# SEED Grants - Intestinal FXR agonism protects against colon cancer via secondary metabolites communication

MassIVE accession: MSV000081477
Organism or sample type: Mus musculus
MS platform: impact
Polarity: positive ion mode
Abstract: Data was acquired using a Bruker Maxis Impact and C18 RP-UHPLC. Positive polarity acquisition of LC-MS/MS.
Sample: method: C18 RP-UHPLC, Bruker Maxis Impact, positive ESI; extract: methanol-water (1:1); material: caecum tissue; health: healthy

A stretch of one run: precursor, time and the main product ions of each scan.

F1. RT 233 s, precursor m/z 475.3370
peaks = [(130.0880,49),(139.1080,14),(175.1133,15),(183.1026,12),(189.1244,58),(196.1126,41),(208.1401,14),(211.1375,12),(263.1809,14),(271.2015,100),(272.2024,16),(277.0458,12),(280.1967,12),(293.2095,20)]

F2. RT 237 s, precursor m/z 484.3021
peaks = [(110.0700,4),(156.0769,11),(159.0903,2),(170.0996,2),(182.0962,100),(183.1029,3),(193.1183,2),(198.0897,5),(211.1360,2),(272.1219,2),(388.2875,2),(438.2963,6),(439.2991,3),(484.3018,29)]

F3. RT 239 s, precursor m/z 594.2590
peaks = [(137.0537,10),(138.0715,10),(145.0653,11),(178.0830,9),(182.0937,8),(194.0849,8),(196.1099,100),(197.1155,8),(209.1304,14),(250.0027,9),(271.1469,8),(379.0894,9),(441.1945,9),(592.2907,11)]

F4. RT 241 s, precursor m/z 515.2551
peaks = [(136.0757,3),(182.0960,4),(196.1101,10),(210.1258,2),(211.0997,5),(212.1062,5),(224.1290,4),(226.1226,100),(227.1261,12),(228.1333,3),(271.0687,2),(354.1983,2),(512.2510,6),(513.2559,2)]

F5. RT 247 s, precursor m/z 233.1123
peaks = [(117.0692,7),(118.0638,8),(119.0862,5),(129.0775,6),(154.0742,7),(158.0592,8),(165.0710,17),(172.0366,12),(180.0783,10),(182.0964,100),(183.0791,6),(183.0988,9),(196.1081,18),(198.0658,8)]

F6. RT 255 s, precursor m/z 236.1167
peaks = [(116.0502,3),(144.0430,6),(146.0594,3),(156.0807,4),(165.0697,18),(166.0747,5),(172.0401,10),(174.0538,3),(180.0791,10),(181.0836,3),(182.0958,100),(183.1001,21),(198.0681,10),(199.0706,3)]

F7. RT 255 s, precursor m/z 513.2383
peaks = [(196.1109,15),(197.1146,2),(210.0936,1),(210.1270,100),(211.1307,12)]

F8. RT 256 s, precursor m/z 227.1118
peaks = [(93.0570,10),(131.0875,9),(142.0811,11),(144.0438,8),(147.1149,7),(165.0714,33),(166.0694,9),(170.0779,9),(172.0367,7),(180.0811,17),(182.0946,100),(183.1015,25),(186.9395,7),(198.0679,19)]

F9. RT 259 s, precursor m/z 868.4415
peaks = [(177.0539,13),(183.1108,13),(213.0854,20),(258.1401,18),(340.1457,15),(373.2105,100),(374.2053,14),(423.1841,38),(441.1956,29),(447.2713,13),(472.2834,13),(536.2729,23),(549.2384,13),(555.2907,14)]

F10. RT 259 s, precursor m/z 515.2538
peaks = [(196.1117,21),(197.1151,3),(210.1274,100),(211.1308,15),(212.1352,1),(500.2289,1),(515.2531,11)]

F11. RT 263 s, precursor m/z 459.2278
peaks = [(154.0767,1),(182.0956,25),(183.0996,2),(196.1115,100),(197.1149,18),(210.0928,2),(210.1285,2),(459.2286,2)]

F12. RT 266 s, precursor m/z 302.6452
peaks = [(119.0733,4),(120.0793,4),(170.0931,2),(183.1052,4),(184.1118,3),(194.0960,3),(195.1038,2),(196.1115,100),(197.1157,15),(210.1274,41),(211.1329,15),(220.1412,2),(230.1536,3),(286.1595,4)]
